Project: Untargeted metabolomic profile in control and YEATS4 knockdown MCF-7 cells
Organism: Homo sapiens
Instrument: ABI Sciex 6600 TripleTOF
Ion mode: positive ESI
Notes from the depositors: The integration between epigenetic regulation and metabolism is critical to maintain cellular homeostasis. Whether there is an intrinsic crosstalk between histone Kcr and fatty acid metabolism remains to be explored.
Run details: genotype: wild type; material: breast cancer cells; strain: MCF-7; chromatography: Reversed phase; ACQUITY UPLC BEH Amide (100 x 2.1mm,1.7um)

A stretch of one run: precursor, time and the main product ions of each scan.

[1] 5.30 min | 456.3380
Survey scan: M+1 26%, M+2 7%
[58.912, 52]
[70.065, 157]
[72.088, 105]
[84.083, 52]
[127.959, 52]
[129.106, 157]
[130.090, 52]
[131.119, 105]
[156.046, 52]
[160.906, 52]
[171.033, 52]
[174.795, 52]
[176.199, 52]
[176.879, 157]
[185.169, 52]
[197.131, 52]
[202.805, 52]
[213.173, 52]
[226.167, 105]
[229.091, 52]
[244.175, 1000]
[267.771, 52]
[273.186, 52]
[284.898, 52]
[307.326, 52]
[311.038, 52]
[357.265, 105]
[419.268, 105]

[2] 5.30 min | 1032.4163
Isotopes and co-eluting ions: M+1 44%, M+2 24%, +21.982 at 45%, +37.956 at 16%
[60.067, 63]
[136.988, 63]
[169.884, 63]
[244.181, 63]
[255.786, 63]
[409.900, 63]
[410.036, 63]
[423.298, 63]
[424.745, 63]
[428.056, 189]
[456.346, 126]
[525.396, 189]
[534.738, 63]
[623.368, 63]
[666.029, 63]
[684.121, 63]
[714.614, 63]
[758.858, 63]
[764.646, 63]
[776.705, 63]
[788.567, 63]
[803.543, 63]
[847.033, 63]
[926.127, 63]
[977.523, 63]
[1007.140, 63]
[1029.104, 63]
[1032.406, 1000]

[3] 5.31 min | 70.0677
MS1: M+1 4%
[41.041, 220]
[41.999, 94]
[43.059, 331]
[43.337, 110]
[44.052, 110]
[44.992, 94]
[45.125, 220]
[45.901, 94]
[48.033, 94]
[51.056, 94]
[53.039, 110]
[56.979, 94]
[57.103, 94]
[57.302, 94]
[57.540, 94]
[57.737, 94]
[58.236, 94]
[58.434, 94]
[59.112, 94]
[59.395, 94]
[59.700, 94]
[59.912, 94]
[60.018, 94]
[60.353, 94]
[61.256, 94]
[61.485, 94]
[68.054, 331]
[70.067, 1000]

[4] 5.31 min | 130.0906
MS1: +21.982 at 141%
[41.040, 102]
[56.053, 68]
[67.059, 68]
[70.068, 1000]
[84.087, 135]

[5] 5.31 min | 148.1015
[42.034, 91]
[46.995, 363]
[67.055, 261]
[69.057, 41]
[74.007, 1000]
[84.083, 423]
[85.068, 41]
[87.017, 51]
[88.022, 228]
[102.002, 93]
[120.012, 51]

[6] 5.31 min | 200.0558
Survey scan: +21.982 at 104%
[54.987, 62]
[98.977, 1000]
[119.073, 62]
[154.051, 62]

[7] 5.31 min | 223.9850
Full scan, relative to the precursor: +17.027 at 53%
[40.964, 333]
[45.035, 333]
[53.039, 333]
[57.037, 333]
[60.046, 333]
[70.068, 333]
[73.028, 333]
[76.023, 1000]
[78.991, 333]
[83.040, 333]
[86.064, 333]
[87.034, 333]
[88.005, 333]
[91.053, 333]
[93.072, 667]
[97.055, 333]
[98.980, 1000]
[100.025, 667]
[103.055, 333]
[112.037, 333]
[114.018, 333]
[118.075, 333]
[119.076, 333]
[121.072, 333]
[126.096, 333]
[129.846, 333]
[130.064, 333]
[146.091, 333]

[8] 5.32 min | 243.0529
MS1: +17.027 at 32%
[40.961, 1000]
[49.913, 428]
[51.022, 428]
[54.036, 428]
[55.019, 428]
[70.028, 500]
[71.049, 500]
[83.064, 500]
[85.085, 500]
[88.038, 500]
[93.072, 500]
[98.975, 500]
[99.987, 500]
[100.971, 500]
[110.058, 500]
[112.022, 1000]
[121.067, 500]
[123.059, 500]
[134.048, 500]
[151.128, 500]
[163.081, 500]
[179.082, 500]
[180.106, 500]
[183.091, 500]
[190.883, 500]
[197.044, 500]
[215.057, 1000]
[226.106, 500]

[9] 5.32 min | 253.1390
[48.058, 183]
[70.064, 183]
[82.053, 183]
[85.033, 183]
[86.930, 183]
[93.043, 183]
[94.934, 183]
[96.081, 367]
[98.100, 183]
[101.062, 183]
[105.976, 183]
[110.077, 1000]
[123.058, 183]
[124.111, 367]
[139.122, 183]
[142.027, 183]
[173.158, 157]
[175.180, 157]
[176.016, 157]
[177.075, 157]
[179.147, 157]
[181.897, 157]
[182.789, 157]
[183.828, 157]
[190.103, 157]
[192.132, 183]
[217.235, 183]
[238.781, 183]

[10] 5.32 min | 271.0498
[58.997, 157]
[69.070, 313]
[123.059, 157]
[124.053, 157]
[134.069, 157]
[138.061, 157]
[141.148, 313]
[141.986, 157]
[149.070, 157]
[150.060, 157]
[152.074, 1000]
[166.077, 157]
[170.098, 157]
[171.106, 157]
[175.089, 157]
[176.104, 313]
[181.052, 134]
[182.043, 134]
[183.205, 134]
[191.081, 157]
[208.776, 313]
[210.090, 157]
[219.082, 313]
[222.922, 157]
[229.227, 157]
[237.094, 470]
[239.829, 157]
[265.279, 157]

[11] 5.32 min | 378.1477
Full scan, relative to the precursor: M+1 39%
[72.081, 354]
[76.024, 1000]
[104.056, 532]
[128.070, 354]
[130.047, 177]
[135.085, 354]
[142.033, 177]
[146.065, 709]
[153.064, 177]
[156.014, 177]
[162.029, 532]
[170.032, 354]
[174.064, 532]
[179.112, 354]
[185.082, 177]
[185.924, 177]
[188.070, 177]
[194.114, 177]
[199.058, 177]
[200.102, 354]
[203.129, 354]
[215.053, 354]
[223.145, 177]
[231.080, 532]
[233.065, 354]
[235.252, 177]
[237.291, 177]
[239.072, 177]

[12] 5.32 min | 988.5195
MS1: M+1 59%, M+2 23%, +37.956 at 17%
[64.959, 51]
[84.031, 51]
[140.827, 51]
[152.886, 101]
[179.052, 51]
[223.147, 51]
[226.840, 51]
[237.904, 51]
[260.202, 51]
[301.786, 51]
[310.008, 51]
[321.669, 101]
[379.024, 51]
[428.350, 51]
[445.374, 51]
[514.144, 51]
[518.509, 51]
[523.893, 51]
[528.620, 51]
[548.454, 51]
[550.286, 51]
[568.601, 51]
[624.782, 51]
[653.560, 51]
[671.579, 51]
[676.479, 51]
[926.747, 101]
[988.526, 1000]

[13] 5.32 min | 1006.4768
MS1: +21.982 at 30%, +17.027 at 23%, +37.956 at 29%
[45.909, 182]
[82.076, 182]
[101.981, 182]
[111.068, 182]
[264.015, 182]
[271.192, 182]
[314.311, 182]
[339.969, 182]
[343.904, 182]
[397.291, 182]
[470.517, 182]
[474.865, 182]
[496.761, 182]
[499.383, 545]
[513.402, 182]
[514.221, 182]
[527.276, 364]
[532.871, 182]
[564.683, 182]
[566.659, 182]
[601.751, 364]
[618.832, 182]
[628.364, 182]
[684.504, 182]
[698.915, 182]
[744.337, 727]
[857.417, 545]
[988.535, 1000]

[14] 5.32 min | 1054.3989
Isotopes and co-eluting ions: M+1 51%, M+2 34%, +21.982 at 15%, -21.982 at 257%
[178.886, 63]
[180.808, 63]
[197.050, 63]
[197.773, 63]
[205.017, 63]
[237.789, 63]
[250.759, 63]
[271.899, 63]
[280.157, 63]
[337.884, 63]
[392.426, 63]
[400.783, 63]
[428.074, 63]
[445.300, 63]
[456.154, 63]
[492.438, 63]
[499.314, 63]
[503.124, 63]
[503.789, 63]
[508.006, 63]
[514.766, 63]
[517.102, 63]
[547.379, 127]
[626.551, 63]
[637.056, 63]
[640.850, 63]
[1006.413, 190]
[1054.391, 1000]

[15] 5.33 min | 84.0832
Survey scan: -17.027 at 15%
[40.031, 428]
[41.042, 500]
[42.037, 1000]
[43.056, 500]
[43.933, 428]
[49.998, 428]
[52.902, 428]
[54.038, 428]
[55.022, 428]
[56.057, 1000]
[56.907, 428]
[60.026, 428]
[63.948, 428]
[65.045, 428]
[68.052, 1000]
[69.016, 428]
[73.973, 428]
[75.892, 428]

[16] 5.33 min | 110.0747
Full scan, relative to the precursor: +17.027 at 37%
[40.916, 428]
[41.932, 428]
[42.036, 500]
[43.012, 428]
[43.903, 428]
[44.050, 428]
[45.058, 1000]
[47.966, 428]
[51.065, 428]
[52.016, 428]
[53.020, 428]
[53.980, 428]
[57.067, 428]
[59.997, 428]
[61.069, 428]
[61.907, 428]
[62.059, 428]
[62.899, 428]
[64.971, 500]
[66.033, 500]
[66.999, 428]
[68.028, 428]
[79.905, 500]
[82.058, 500]
[83.059, 1000]
[87.976, 500]
[92.098, 500]
[93.046, 500]

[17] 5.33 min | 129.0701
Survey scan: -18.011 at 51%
[42.035, 145]
[56.051, 87]
[59.060, 87]
[70.068, 87]
[83.063, 1000]
[100.042, 58]

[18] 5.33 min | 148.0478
[42.034, 55]
[44.980, 54]
[46.996, 176]
[67.055, 152]
[74.007, 1000]
[84.084, 344]
[85.068, 62]
[88.024, 277]
[102.002, 84]

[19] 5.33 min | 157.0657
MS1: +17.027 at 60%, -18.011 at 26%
[41.041, 80]
[42.036, 68]
[43.017, 68]
[45.919, 68]
[46.023, 68]
[54.988, 159]
[56.051, 159]
[58.067, 159]
[67.038, 80]
[70.068, 239]
[71.953, 159]
[74.011, 239]
[81.049, 80]
[82.055, 748]
[83.062, 767]
[84.083, 159]
[88.026, 80]
[93.021, 80]
[94.046, 80]
[96.063, 80]
[98.979, 398]
[102.001, 80]
[111.057, 1000]
[116.065, 80]
[120.072, 80]
[125.104, 80]
[130.063, 80]
[139.052, 80]

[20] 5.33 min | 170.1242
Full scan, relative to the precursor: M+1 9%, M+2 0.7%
[55.055, 6]
[81.070, 6]
[82.067, 6]
[83.074, 26]
[84.083, 44]
[96.082, 9]
[97.091, 6]
[100.077, 17]
[124.092, 6]
[128.073, 69]
[170.124, 1000]

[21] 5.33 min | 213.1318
[43.019, 51]
[70.068, 422]
[83.062, 51]
[84.082, 103]
[98.976, 51]
[124.097, 51]
[128.076, 103]
[170.122, 1000]

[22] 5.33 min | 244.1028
[67.020, 200]
[70.072, 200]
[81.024, 200]
[83.004, 200]
[84.053, 200]
[86.095, 200]
[88.041, 200]
[89.950, 200]
[95.052, 200]
[97.070, 200]
[101.005, 200]
[103.122, 200]
[110.074, 1000]
[111.063, 200]
[112.052, 400]
[114.093, 600]
[151.875, 171]
[152.039, 400]
[152.935, 171]
[156.088, 400]
[157.076, 200]
[180.042, 200]
[181.060, 200]
[198.103, 200]
[208.105, 200]
[220.848, 200]
[221.084, 200]
[237.755, 200]

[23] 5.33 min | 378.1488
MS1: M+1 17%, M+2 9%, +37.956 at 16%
[56.053, 81]
[70.064, 162]
[71.050, 162]
[76.022, 1000]
[84.049, 244]
[89.060, 162]
[116.018, 81]
[120.084, 81]
[128.056, 81]
[129.018, 81]
[130.056, 244]
[135.085, 81]
[140.065, 81]
[142.033, 162]
[144.009, 81]
[145.065, 81]
[146.067, 890]
[149.867, 81]
[159.096, 162]
[162.031, 325]
[170.040, 81]
[174.062, 406]
[174.996, 81]
[179.053, 325]
[185.080, 81]
[219.086, 162]
[231.080, 607]
[291.080, 162]

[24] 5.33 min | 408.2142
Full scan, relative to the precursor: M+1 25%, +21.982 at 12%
[49.040, 200]
[60.046, 400]
[70.064, 200]
[71.050, 200]
[76.019, 200]
[76.921, 200]
[82.064, 200]
[84.044, 200]
[96.042, 200]
[98.062, 400]
[98.976, 400]
[126.058, 1000]
[138.061, 400]
[144.068, 800]
[146.065, 200]
[149.022, 200]
[159.112, 200]
[166.839, 200]
[180.104, 200]
[186.079, 600]
[187.121, 200]
[199.776, 200]
[204.096, 600]
[205.117, 200]
[208.103, 200]
[212.097, 200]
[214.135, 200]
[253.121, 400]

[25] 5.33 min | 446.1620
[71.046, 121]
[102.885, 121]
[114.842, 121]
[126.060, 121]
[144.068, 121]
[146.033, 121]
[168.077, 121]
[183.083, 121]
[205.121, 242]
[208.036, 242]
[260.109, 121]
[262.064, 121]
[280.098, 104]
[280.748, 104]
[281.756, 104]
[286.071, 104]
[288.696, 104]
[292.710, 104]
[293.694, 121]
[342.789, 121]
[344.696, 121]
[374.414, 121]
[375.410, 121]
[388.173, 121]
[402.719, 121]
[408.180, 121]
[412.253, 121]
[446.163, 1000]

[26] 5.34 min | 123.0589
[41.028, 67]
[42.035, 168]
[53.038, 67]
[78.038, 360]
[80.054, 1000]
[82.054, 67]
[94.064, 67]
[106.031, 67]
[123.062, 168]

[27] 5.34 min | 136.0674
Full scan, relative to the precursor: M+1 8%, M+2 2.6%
[65.016, 59]
[67.030, 95]
[91.058, 98]
[92.026, 280]
[94.041, 73]
[109.055, 73]
[119.039, 1000]
[136.067, 669]

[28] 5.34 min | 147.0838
[41.042, 53]
[42.038, 53]
[44.052, 265]
[56.049, 106]
[58.065, 53]
[58.994, 106]
[60.080, 53]
[61.013, 53]
[63.885, 53]
[64.929, 1000]
[65.040, 106]
[77.038, 53]
[83.067, 53]
[84.083, 265]
[90.058, 53]
[91.064, 106]
[95.108, 53]
[100.075, 53]
[101.019, 212]
[103.059, 53]
[105.015, 53]
[105.957, 159]
[109.017, 53]
[112.081, 53]
[116.840, 53]
[119.039, 265]
[133.965, 212]
[136.065, 106]

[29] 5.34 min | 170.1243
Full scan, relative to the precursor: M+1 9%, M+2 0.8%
[55.054, 14]
[58.064, 8]
[69.060, 6]
[83.077, 25]
[84.084, 42]
[100.077, 17]
[110.060, 6]
[124.093, 10]
[128.075, 74]
[170.124, 1000]

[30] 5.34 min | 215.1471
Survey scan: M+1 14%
[58.067, 56]
[70.067, 56]
[72.082, 1000]
[170.120, 697]

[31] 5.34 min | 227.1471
[43.021, 111]
[46.065, 111]
[49.042, 111]
[56.051, 111]
[57.048, 111]
[59.945, 111]
[70.067, 222]
[72.081, 333]
[76.039, 111]
[81.046, 111]
[82.068, 111]
[84.084, 1000]
[85.030, 222]
[91.090, 111]
[94.004, 111]
[95.056, 111]
[97.872, 111]
[98.074, 712]
[102.063, 111]
[103.007, 222]
[109.080, 111]
[110.074, 222]
[112.059, 111]
[113.003, 111]
[130.053, 443]
[136.085, 222]
[153.070, 222]
[210.098, 222]

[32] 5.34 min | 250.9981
[59.050, 97]
[84.088, 65]
[188.124, 65]
[196.971, 490]
[216.122, 65]
[223.987, 1000]

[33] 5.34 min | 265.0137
[43.018, 65]
[54.036, 65]
[81.046, 259]
[84.083, 65]
[111.059, 65]
[122.074, 460]
[136.055, 65]
[144.049, 259]
[147.958, 65]
[149.883, 65]
[150.100, 65]
[151.821, 65]
[173.853, 55]
[174.081, 55]
[175.126, 55]
[177.107, 55]
[178.075, 65]
[179.125, 55]
[183.791, 55]
[196.975, 461]
[201.139, 129]
[223.985, 1000]
[224.975, 65]
[231.290, 65]
[237.991, 65]
[251.754, 65]
[251.986, 65]
[254.027, 129]

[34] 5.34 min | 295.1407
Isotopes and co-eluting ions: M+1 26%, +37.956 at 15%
[101.073, 70]
[103.055, 70]
[120.084, 1000]
[122.077, 140]
[148.064, 70]
[174.064, 105]
[223.991, 70]

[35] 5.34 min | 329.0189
[70.065, 79]
[98.986, 1000]
[120.080, 79]

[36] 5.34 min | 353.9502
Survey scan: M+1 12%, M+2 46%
[58.089, 80]
[58.949, 80]
[60.062, 80]
[62.930, 161]
[72.068, 80]
[85.894, 80]
[90.095, 80]
[95.031, 80]
[98.991, 80]
[111.051, 80]
[152.081, 80]
[153.090, 80]
[160.913, 80]
[171.071, 80]
[175.093, 80]
[188.013, 80]
[190.090, 80]
[199.947, 80]
[207.113, 80]
[208.164, 80]
[217.121, 80]
[285.909, 929]
[312.922, 321]
[313.922, 241]
[323.175, 161]
[337.791, 161]
[340.928, 1000]
[341.936, 241]

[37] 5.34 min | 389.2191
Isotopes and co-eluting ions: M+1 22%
[60.046, 200]
[70.068, 1000]
[71.089, 200]
[106.009, 200]
[111.048, 200]
[129.058, 600]
[130.063, 400]
[138.035, 200]
[149.022, 200]
[155.063, 200]
[158.041, 200]
[169.139, 1000]
[174.097, 400]
[175.078, 200]
[187.118, 400]
[193.093, 200]
[196.964, 200]
[197.133, 600]
[198.099, 200]
[242.194, 200]
[245.078, 200]
[256.135, 200]
[258.165, 200]
[272.123, 200]
[284.168, 400]
[292.972, 400]
[294.166, 200]
[302.133, 200]

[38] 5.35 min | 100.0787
[40.908, 286]
[41.041, 667]
[42.034, 333]
[43.029, 286]
[44.016, 667]
[45.043, 286]
[47.013, 286]
[55.056, 333]
[56.050, 286]
[57.045, 286]
[58.032, 1000]
[58.904, 286]
[59.049, 333]
[59.910, 286]
[63.007, 286]
[67.031, 333]
[69.036, 286]
[69.911, 286]
[70.943, 286]
[76.041, 286]
[83.071, 286]
[85.868, 286]
[87.950, 286]
[89.874, 286]
[91.087, 286]
[93.971, 286]

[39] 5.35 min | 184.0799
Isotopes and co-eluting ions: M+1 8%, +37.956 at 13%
[45.034, 111]
[56.048, 58]
[58.065, 58]
[60.083, 96]
[71.074, 387]
[80.973, 58]
[83.001, 148]
[84.084, 58]
[86.100, 850]
[98.985, 479]
[104.109, 131]
[111.005, 106]
[125.005, 1000]
[149.043, 77]
[166.072, 77]

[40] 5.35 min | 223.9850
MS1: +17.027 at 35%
[49.079, 250]
[56.050, 250]
[57.034, 250]
[59.047, 250]
[64.953, 250]
[73.029, 500]
[79.057, 250]
[83.001, 500]
[86.099, 1000]
[89.867, 500]
[93.069, 250]
[98.985, 250]
[100.029, 500]
[100.984, 250]
[110.859, 250]
[111.022, 250]
[116.023, 250]
[119.048, 250]
[120.073, 250]
[121.072, 250]
[122.034, 250]
[124.031, 250]
[125.005, 1000]
[135.035, 250]
[149.039, 500]
[152.052, 250]
[160.110, 250]
[167.994, 250]

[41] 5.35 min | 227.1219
[43.017, 68]
[54.936, 68]
[57.045, 137]
[59.047, 68]
[70.073, 137]
[79.041, 68]
[81.045, 68]
[84.083, 1000]
[85.032, 137]
[94.069, 68]
[95.067, 68]
[98.079, 137]
[103.024, 68]
[108.883, 68]
[109.079, 137]
[110.076, 68]
[116.071, 68]
[120.060, 68]
[130.051, 137]
[135.066, 68]
[138.104, 68]
[141.011, 68]
[149.026, 68]
[154.053, 68]
[167.128, 68]
[181.073, 68]
[193.113, 68]
[210.094, 137]

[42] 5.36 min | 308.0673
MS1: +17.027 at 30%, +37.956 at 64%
[46.062, 500]
[76.020, 1000]
[84.044, 500]
[85.030, 1000]
[93.899, 500]
[101.063, 1000]
[112.022, 500]
[113.001, 500]
[122.874, 500]
[123.083, 500]
[126.057, 500]
[130.051, 500]
[131.102, 500]
[140.110, 500]
[142.041, 1000]
[161.916, 500]
[162.027, 500]
[170.031, 500]
[176.851, 500]
[179.046, 500]
[186.027, 500]
[187.041, 1000]
[188.034, 1000]
[198.056, 1000]
[203.128, 500]
[215.024, 500]
[216.019, 500]
[231.857, 500]

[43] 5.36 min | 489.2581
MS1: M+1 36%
[53.073, 333]
[70.065, 1000]
[101.084, 333]
[104.052, 667]
[136.060, 333]
[148.066, 667]
[169.130, 333]
[183.158, 1000]
[188.022, 333]
[211.155, 1000]
[213.134, 333]
[216.064, 333]
[245.138, 667]
[256.002, 333]
[279.107, 1000]
[293.073, 286]
[326.227, 333]
[342.212, 333]
[346.125, 286]
[357.342, 286]
[358.893, 333]
[362.863, 286]
[364.044, 286]
[392.198, 333]
[410.111, 333]
[449.134, 333]
[453.846, 333]
[459.110, 333]

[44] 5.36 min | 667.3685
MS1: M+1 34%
[72.066, 500]
[91.088, 500]
[120.083, 500]
[126.083, 500]
[178.875, 500]
[185.945, 500]
[279.109, 500]
[279.774, 500]
[298.861, 500]
[371.052, 500]
[442.727, 500]
[489.116, 500]
[489.253, 500]
[497.347, 500]
[505.185, 429]
[508.038, 429]
[508.805, 429]
[511.958, 429]
[512.244, 429]
[520.198, 1000]
[534.621, 500]
[536.254, 500]
[540.081, 1000]
[605.273, 500]
[634.456, 500]
[642.410, 1000]
[649.350, 500]
[650.869, 500]

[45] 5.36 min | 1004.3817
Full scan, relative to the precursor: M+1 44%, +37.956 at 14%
[145.026, 32]
[152.137, 32]
[158.001, 64]
[172.062, 32]
[204.828, 32]
[207.983, 32]
[285.807, 64]
[296.091, 32]
[331.805, 32]
[340.828, 32]
[341.110, 32]
[345.127, 32]
[395.288, 64]
[396.661, 32]
[398.219, 32]
[410.028, 32]
[428.074, 64]
[449.316, 32]
[477.964, 32]
[497.372, 127]
[504.342, 32]
[507.240, 32]
[516.732, 32]
[518.452, 32]
[523.051, 32]
[667.368, 64]
[857.866, 64]
[1004.377, 1000]

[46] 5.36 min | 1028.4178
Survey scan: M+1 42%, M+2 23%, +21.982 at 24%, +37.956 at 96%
[92.059, 11]
[135.129, 11]
[187.079, 11]
[225.203, 11]
[257.299, 11]
[271.751, 11]
[274.852, 11]
[308.207, 11]
[330.066, 11]
[370.898, 11]
[389.121, 11]
[391.244, 11]
[395.984, 11]
[401.248, 11]
[423.741, 11]
[477.573, 11]
[490.286, 11]
[497.356, 11]
[499.355, 11]
[598.415, 11]
[632.514, 11]
[648.709, 11]
[654.718, 11]
[661.865, 11]
[706.377, 11]
[713.109, 11]
[1004.391, 61]
[1028.415, 1000]

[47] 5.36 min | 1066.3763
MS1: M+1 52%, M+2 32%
[46.021, 22]
[123.887, 22]
[151.892, 22]
[164.881, 22]
[185.939, 22]
[202.945, 22]
[238.848, 22]
[285.907, 22]
[388.782, 22]
[435.242, 22]
[438.853, 22]
[461.444, 22]
[510.464, 22]
[510.877, 22]
[534.407, 22]
[687.692, 22]
[726.839, 22]
[781.853, 22]
[794.205, 44]
[833.781, 22]
[859.328, 22]
[872.595, 22]
[943.655, 22]
[944.757, 22]
[1027.721, 44]
[1028.397, 292]
[1028.577, 44]
[1066.373, 1000]

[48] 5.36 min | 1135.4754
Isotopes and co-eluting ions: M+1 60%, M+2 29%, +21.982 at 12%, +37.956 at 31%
[68.069, 9]
[187.075, 9]
[233.892, 9]
[257.250, 9]
[258.288, 9]
[265.305, 9]
[282.311, 9]
[354.924, 9]
[405.714, 9]
[409.047, 9]
[457.669, 9]
[504.541, 9]
[592.014, 9]
[616.733, 9]
[657.101, 9]
[745.488, 9]
[896.692, 9]
[904.884, 9]
[988.376, 9]
[1026.284, 9]
[1037.693, 9]
[1040.687, 9]
[1043.672, 9]
[1066.355, 62]
[1066.589, 19]
[1068.237, 9]
[1075.263, 9]
[1135.480, 1000]

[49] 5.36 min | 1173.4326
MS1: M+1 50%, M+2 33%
[237.276, 68]
[258.748, 68]
[302.231, 68]
[359.359, 68]
[375.658, 68]
[406.969, 68]
[452.330, 68]
[455.924, 68]
[482.136, 68]
[484.574, 68]
[574.771, 68]
[600.921, 68]
[629.132, 68]
[665.696, 68]
[748.992, 68]
[827.329, 68]
[901.058, 68]
[901.167, 68]
[1004.400, 68]
[1014.280, 68]
[1026.280, 68]
[1026.811, 68]
[1028.248, 68]
[1033.713, 68]
[1050.344, 68]
[1064.309, 68]
[1083.763, 68]
[1135.480, 1000]

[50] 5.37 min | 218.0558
[43.019, 71]
[43.920, 71]
[44.051, 71]
[56.051, 71]
[57.038, 71]
[58.997, 106]
[60.083, 71]
[64.969, 246]
[83.062, 706]
[84.046, 1000]
[85.030, 884]
[86.992, 71]
[90.057, 106]
[100.023, 177]
[145.084, 106]
[146.035, 71]
[218.054, 106]

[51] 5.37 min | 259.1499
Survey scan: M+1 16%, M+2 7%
[43.038, 48]
[44.055, 48]
[58.066, 48]
[60.057, 191]
[70.067, 990]
[71.051, 48]
[72.083, 96]
[74.026, 48]
[87.053, 48]
[98.982, 96]
[102.062, 96]
[110.081, 48]
[112.089, 191]
[114.110, 48]
[115.095, 96]
[116.073, 278]
[117.979, 48]
[122.863, 48]
[128.005, 48]
[130.106, 191]
[140.073, 48]
[147.990, 48]
[149.978, 48]
[157.117, 48]
[158.098, 191]
[175.125, 1000]
[201.106, 96]
[245.158, 96]
